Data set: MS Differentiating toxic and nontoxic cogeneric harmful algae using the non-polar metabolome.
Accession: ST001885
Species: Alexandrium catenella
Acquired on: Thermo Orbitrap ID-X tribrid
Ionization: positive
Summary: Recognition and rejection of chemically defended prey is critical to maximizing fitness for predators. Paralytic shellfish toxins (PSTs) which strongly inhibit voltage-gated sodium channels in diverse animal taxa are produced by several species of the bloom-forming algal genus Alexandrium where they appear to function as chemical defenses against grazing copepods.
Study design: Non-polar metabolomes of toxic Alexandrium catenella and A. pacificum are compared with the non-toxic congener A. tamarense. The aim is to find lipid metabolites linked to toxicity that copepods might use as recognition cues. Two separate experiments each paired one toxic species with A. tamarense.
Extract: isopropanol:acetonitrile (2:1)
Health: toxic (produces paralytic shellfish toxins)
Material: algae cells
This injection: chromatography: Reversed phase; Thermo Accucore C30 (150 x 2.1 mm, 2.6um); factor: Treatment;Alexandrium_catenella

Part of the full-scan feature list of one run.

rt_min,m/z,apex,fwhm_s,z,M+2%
6.80,844.645,6.0e5,9,-,-
6.80,935.773,4.7e5,6,-,-
6.81,959.687,4.9e6,4,1,19
6.81,974.744,3.9e6,7,1,25
6.81,919.744,2.0e6,4,-,-
6.81,944.755,1.9e6,4,1,-
6.81,173.449,1.5e6,5,-,-
6.81,906.719,1.3e6,12,1,-
6.81,924.766,1.3e6,5,1,-
6.81,975.727,1.2e6,4,-,-
6.81,970.771,1.1e6,10,-,-
6.81,875.717,9.4e5,10,-,-
6.81,1003.836,9.0e5,3,-,-
6.81,848.697,8.8e5,4,1,-
6.81,884.734,8.5e5,4,1,-
6.81,880.703,8.5e5,4,1,-
6.81,1014.834,8.3e5,3,1,-
6.81,974.707,8.2e5,3,-,-
6.81,973.703,7.9e5,4,-,-
6.81,836.734,6.0e5,4,-,-
6.81,1216.932,5.4e5,7,-,-
6.81,741.644,5.4e5,4,-,-
6.81,663.454,5.3e5,8,-,-
6.82,1232.964,3.5e6,3,1,46
6.82,914.746,2.6e6,2,1,21
6.82,988.818,1.5e6,6,-,-
6.82,857.706,1.2e6,7,1,-
6.82,954.776,1.2e6,5,-,-
6.82,996.823,1.1e6,3,1,-
6.82,854.745,1.1e6,3,1,-
6.82,890.745,1.1e6,3,-,-
6.82,971.774,1.1e6,4,-,-
6.82,847.646,7.5e5,5,-,-
6.82,1014.776,7.5e5,2,-,-
6.82,764.574,7.1e5,24,-,-
6.83,994.771,4.9e6,8,1,20
6.83,950.744,4.5e6,6,1,19
6.83,887.568,3.2e6,3,1,-
6.83,1064.849,2.8e6,3,1,26
6.83,976.760,2.7e6,5,1,-
